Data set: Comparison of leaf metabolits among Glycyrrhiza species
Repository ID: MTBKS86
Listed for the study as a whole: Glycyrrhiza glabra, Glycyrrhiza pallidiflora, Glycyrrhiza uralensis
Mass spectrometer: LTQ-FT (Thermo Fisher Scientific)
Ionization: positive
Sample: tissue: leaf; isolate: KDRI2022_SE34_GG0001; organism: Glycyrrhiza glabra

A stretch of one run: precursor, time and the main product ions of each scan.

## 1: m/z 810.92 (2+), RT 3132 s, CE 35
736.58	100
679.87	36
680.51	24
788.09	19
1164.53	18
666.09	15
1165.57	10
722.43	9
1065.52	8
1221.56	8

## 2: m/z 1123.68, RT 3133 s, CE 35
1065.64	100
1105.64	22
994.58	7
1037.66	4
1095.64	3

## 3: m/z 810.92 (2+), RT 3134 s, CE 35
736.57	100
680.08	49
788.13	20
1164.53	17
666.08	13
722.45	10
793.23	8
1165.55	8
737.45	8
1221.56	8

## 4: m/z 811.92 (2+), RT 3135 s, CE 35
737.11	100
680.30	39
681.03	22
1165.57	15
723.14	14
789.07	11
736.36	11
788.34	11
738.00	10
666.26	9

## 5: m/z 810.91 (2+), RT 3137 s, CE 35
736.61	100
679.88	33
680.48	24
788.14	18
666.14	17
1164.52	17
722.67	14
1165.54	10
793.15	8
1065.48	8

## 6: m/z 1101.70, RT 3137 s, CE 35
665.28	100
1083.59	34
647.33	32
1043.52	19
485.30	19
607.27	10
891.44	6
892.33	6
486.27	6
339.19	6

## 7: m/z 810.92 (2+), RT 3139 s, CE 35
736.33	100
736.95	87
679.85	61
680.55	43
788.12	33
1164.50	32
722.64	24
665.88	17
1165.55	16
793.58	14

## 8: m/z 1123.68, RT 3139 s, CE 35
1065.64	100
1105.65	24
994.65	7
1037.65	4
1095.67	3

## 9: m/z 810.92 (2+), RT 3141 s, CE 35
736.56	100
679.88	32
680.54	23
788.13	20
1164.51	17
722.67	14
666.14	14
1165.54	9
1221.62	9
793.57	7

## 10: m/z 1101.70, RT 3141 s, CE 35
665.28	100
1083.69	29
647.31	28
485.31	18
1043.41	17
607.37	11
486.20	7
891.42	7
339.23	5
892.44	5

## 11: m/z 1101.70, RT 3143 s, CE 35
665.29	100
1083.58	30
647.29	30
485.30	19
1043.42	15
607.28	10
486.28	8
891.39	7
339.24	6
892.35	6

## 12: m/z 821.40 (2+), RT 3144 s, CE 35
812.75	100
682.49	82
804.21	63
668.54	57
739.05	47
1226.51	46
1169.50	42
1246.64	42
677.12	31
1133.57	31

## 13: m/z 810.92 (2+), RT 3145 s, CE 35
736.60	100
680.06	51
788.07	19
1164.52	17
722.64	13
666.09	13
1165.60	9
1065.51	8
1221.51	6
737.51	5

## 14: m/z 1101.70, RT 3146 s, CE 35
665.28	100
1083.69	32
647.33	30
485.29	19
1043.43	18
607.28	10
891.41	7
486.25	7
970.49	6
892.43	5

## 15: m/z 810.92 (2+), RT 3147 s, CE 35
736.38	100
680.07	88
737.02	81
788.14	32
1164.55	29
666.09	24
1165.56	15
793.30	14
722.40	14
1065.51	14

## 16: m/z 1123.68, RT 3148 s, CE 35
1065.62	100
1105.66	25
994.61	6
1037.67	4
1095.64	4

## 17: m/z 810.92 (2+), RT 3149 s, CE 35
736.64	100
680.10	52
1164.53	17
722.67	13
666.10	13
1165.57	9
787.89	9
788.52	9
1221.59	8
793.23	8

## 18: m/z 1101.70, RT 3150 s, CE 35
665.27	100
1083.59	29
647.43	27
485.32	18
1043.46	18
607.37	10
486.33	9
891.37	8
892.40	6
339.25	5

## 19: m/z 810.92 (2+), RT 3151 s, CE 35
736.59	100
680.08	51
1164.57	18
666.06	13
787.85	11
793.24	9
1165.59	8
722.47	8
788.53	8
1065.55	8

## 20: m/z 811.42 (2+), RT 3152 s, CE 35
737.04	100
680.21	59
736.35	47
788.29	19
666.22	18
1165.60	17
1164.55	15
681.07	12
723.04	12
801.94	9

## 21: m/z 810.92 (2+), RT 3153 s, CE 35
736.60	100
679.78	31
680.50	25
788.21	21
1164.54	17
722.70	13
1165.55	10
737.48	9
793.68	9
665.81	8

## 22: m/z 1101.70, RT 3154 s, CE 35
665.27	100
647.29	28
1083.72	25
1043.46	21
485.33	18
607.24	10
892.47	7
486.36	7
891.33	6
339.31	6

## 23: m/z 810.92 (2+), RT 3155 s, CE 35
736.34	100
737.01	78
679.85	61
680.52	40
1164.49	29
788.15	29
722.60	26
666.11	25
1165.58	17
793.28	14

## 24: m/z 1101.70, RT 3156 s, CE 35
665.29	100
647.31	31
1083.66	27
485.32	19
1043.54	17
607.36	11
486.34	8
891.43	7
339.25	6
970.49	6

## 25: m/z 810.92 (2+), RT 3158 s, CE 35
736.67	100
679.88	31
680.51	20
1164.52	16
788.09	16
666.13	15
722.62	13
793.26	9
1165.58	9
1221.58	8

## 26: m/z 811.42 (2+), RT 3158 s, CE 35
736.66	100
680.12	49
788.22	19
737.52	15
1164.52	15
666.17	12
1165.51	12
680.98	9
723.09	8
1065.46	7

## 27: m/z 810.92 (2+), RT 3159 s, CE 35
736.36	100
737.01	69
679.85	51
680.54	33
788.12	26
1164.53	26
666.05	26
722.61	21
1165.58	15
793.21	12

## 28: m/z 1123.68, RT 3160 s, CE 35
1065.64	100
1105.66	25
994.62	7
1037.66	4
1095.63	3
1066.61	3

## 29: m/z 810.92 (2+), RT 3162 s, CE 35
736.41	100
680.03	85
737.02	72
788.09	30
1164.57	28
722.62	19
1165.56	15
665.86	14
793.16	13
1221.54	12

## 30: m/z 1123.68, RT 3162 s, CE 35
1065.66	100
1105.65	22
994.64	7
1037.66	4
